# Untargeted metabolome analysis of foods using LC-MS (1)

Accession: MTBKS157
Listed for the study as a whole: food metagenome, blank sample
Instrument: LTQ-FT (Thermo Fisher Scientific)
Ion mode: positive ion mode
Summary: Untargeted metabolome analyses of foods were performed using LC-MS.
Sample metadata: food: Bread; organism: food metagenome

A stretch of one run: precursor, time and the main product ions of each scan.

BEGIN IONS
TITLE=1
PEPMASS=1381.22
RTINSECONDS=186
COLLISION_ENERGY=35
981.258 100
END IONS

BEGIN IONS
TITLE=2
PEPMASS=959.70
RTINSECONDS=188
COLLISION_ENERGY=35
568.563 100
END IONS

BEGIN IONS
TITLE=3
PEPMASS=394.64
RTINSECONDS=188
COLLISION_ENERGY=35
287.121 100
END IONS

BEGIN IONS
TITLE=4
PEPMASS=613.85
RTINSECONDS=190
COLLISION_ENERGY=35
196.136 66
207.517 52
212.823 100
373.106 44
END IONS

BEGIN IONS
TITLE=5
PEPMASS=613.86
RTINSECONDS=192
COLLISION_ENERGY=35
184.002 100
END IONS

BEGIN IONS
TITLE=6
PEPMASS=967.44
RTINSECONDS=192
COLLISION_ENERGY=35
398.122 100
895.453 38
END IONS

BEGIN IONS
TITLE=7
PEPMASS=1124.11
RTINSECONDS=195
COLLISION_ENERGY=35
449.951 100
821.135 99
862.932 43
END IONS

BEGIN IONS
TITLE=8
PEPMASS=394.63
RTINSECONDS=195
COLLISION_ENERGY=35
134.561 100
END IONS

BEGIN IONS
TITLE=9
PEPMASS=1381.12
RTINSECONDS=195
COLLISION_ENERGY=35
398.079 100
466.471 97
END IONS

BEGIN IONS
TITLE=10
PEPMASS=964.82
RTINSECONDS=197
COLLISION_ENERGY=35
633.780 100
734.123 89
END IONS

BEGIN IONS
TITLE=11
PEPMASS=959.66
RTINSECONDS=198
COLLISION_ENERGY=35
298.731 88
303.580 77
851.935 60
859.972 100
END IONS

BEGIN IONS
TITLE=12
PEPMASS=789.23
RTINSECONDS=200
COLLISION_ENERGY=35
271.615 71
316.951 80
451.724 100
END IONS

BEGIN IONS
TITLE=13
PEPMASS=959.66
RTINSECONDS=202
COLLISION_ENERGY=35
636.122 100
END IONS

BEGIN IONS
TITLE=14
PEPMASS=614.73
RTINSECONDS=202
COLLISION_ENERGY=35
302.081 100
542.005 71
END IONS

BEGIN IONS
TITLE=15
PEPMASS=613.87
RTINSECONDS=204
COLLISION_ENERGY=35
234.769 100
END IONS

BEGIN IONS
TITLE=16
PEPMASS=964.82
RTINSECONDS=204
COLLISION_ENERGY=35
527.182 100
END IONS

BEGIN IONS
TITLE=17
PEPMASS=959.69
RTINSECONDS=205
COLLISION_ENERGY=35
439.112 100
452.916 85
639.531 49
880.735 47
END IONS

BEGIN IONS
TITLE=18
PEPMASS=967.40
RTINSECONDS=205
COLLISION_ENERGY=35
695.644 40
813.649 100
924.770 64
END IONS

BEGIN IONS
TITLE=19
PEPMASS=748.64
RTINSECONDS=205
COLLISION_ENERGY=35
407.093 87
544.732 100
END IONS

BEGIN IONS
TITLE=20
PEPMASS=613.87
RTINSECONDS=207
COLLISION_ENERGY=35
457.170 54
576.990 100
END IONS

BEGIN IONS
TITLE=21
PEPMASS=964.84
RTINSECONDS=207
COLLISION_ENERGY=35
506.998 100
END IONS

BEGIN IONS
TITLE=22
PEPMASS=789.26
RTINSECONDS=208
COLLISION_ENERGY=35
424.180 85
757.128 100
END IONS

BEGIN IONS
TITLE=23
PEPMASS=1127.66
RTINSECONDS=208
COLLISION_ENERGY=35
539.723 100
END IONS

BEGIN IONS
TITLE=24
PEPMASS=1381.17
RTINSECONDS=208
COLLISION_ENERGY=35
1304.799 100
END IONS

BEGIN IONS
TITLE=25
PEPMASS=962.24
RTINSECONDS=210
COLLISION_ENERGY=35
499.169 64
600.862 100
846.793 100
856.140 61
END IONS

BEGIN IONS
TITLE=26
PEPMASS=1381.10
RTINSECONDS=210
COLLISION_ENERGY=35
493.103 100
738.009 23
END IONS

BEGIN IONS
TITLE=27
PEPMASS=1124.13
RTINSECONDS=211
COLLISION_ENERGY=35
825.904 100
END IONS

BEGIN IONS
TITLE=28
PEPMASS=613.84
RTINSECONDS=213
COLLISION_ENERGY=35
216.914 98
227.265 59
324.203 100
END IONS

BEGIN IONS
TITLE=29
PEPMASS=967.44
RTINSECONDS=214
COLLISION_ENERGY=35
871.256 100
END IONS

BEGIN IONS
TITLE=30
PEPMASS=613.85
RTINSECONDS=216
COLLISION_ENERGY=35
421.370 70
454.510 52
466.618 100
END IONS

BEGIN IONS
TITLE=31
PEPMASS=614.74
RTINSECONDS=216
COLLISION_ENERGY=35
547.654 100
END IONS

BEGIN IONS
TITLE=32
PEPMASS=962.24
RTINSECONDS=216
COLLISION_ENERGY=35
452.374 100
END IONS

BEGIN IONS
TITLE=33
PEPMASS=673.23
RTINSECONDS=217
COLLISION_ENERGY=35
253.102 100
END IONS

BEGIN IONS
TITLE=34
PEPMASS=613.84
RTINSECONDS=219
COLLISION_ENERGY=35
227.249 14
461.261 100
466.610 40
END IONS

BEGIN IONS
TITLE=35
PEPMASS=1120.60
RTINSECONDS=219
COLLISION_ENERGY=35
609.850 100
END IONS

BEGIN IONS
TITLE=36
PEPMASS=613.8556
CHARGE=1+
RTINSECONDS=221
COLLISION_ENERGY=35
460.868 100
END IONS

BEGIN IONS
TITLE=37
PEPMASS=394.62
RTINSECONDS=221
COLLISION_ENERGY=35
249.176 100
END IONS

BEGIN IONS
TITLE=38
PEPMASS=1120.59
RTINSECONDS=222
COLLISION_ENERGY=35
595.169 92
701.422 100
END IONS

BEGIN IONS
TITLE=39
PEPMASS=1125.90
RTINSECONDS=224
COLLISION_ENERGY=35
354.737 100
365.799 56
501.449 12
931.563 13
END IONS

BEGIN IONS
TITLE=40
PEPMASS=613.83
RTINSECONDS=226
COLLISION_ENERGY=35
367.555 100
END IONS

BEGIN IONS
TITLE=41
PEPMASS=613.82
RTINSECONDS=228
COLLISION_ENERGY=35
251.558 100
529.278 26
END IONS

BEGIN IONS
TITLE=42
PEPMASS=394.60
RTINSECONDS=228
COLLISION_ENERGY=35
138.521 100
352.697 58
END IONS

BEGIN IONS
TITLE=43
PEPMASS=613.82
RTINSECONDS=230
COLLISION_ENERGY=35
407.629 100
END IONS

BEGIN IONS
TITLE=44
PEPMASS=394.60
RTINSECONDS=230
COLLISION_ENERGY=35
221.759 100
239.310 36
END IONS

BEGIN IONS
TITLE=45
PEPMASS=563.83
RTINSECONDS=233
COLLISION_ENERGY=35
203.467 100
END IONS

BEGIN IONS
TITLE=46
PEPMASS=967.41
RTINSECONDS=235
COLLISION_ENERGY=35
540.838 100
END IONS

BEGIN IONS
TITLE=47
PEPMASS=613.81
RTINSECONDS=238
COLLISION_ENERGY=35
311.837 100
END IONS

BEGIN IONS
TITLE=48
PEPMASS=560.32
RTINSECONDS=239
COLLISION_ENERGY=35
161.639 100
END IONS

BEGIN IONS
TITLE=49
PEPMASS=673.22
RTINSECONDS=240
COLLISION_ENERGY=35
353.256 100
END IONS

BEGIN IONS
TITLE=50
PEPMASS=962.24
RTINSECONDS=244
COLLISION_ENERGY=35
605.342 100
703.583 61
END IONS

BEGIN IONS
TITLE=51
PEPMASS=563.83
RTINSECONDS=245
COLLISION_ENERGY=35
526.615 100
END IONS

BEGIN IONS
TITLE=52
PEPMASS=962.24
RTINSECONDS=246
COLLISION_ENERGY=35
497.566 100
872.215 66
END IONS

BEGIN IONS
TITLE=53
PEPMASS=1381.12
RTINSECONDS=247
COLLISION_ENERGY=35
1210.937 100
END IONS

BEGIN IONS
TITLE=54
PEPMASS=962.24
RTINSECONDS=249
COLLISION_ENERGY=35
591.244 100
END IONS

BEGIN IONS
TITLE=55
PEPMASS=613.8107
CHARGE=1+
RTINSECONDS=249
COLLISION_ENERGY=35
476.383 11
556.845 100
END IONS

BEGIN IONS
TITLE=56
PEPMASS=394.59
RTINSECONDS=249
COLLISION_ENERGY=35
108.033 100
END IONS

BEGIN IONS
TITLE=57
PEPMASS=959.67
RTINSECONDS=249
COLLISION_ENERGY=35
394.607 48
935.754 100
END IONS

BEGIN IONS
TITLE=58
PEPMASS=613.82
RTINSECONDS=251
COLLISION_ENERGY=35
161.623 100
317.493 16
459.923 100
522.335 40
END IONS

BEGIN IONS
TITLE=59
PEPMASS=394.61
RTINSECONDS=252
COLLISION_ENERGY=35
98.970 100
END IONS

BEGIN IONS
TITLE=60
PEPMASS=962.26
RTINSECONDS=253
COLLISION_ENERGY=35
390.779 44
759.890 48
855.905 100
END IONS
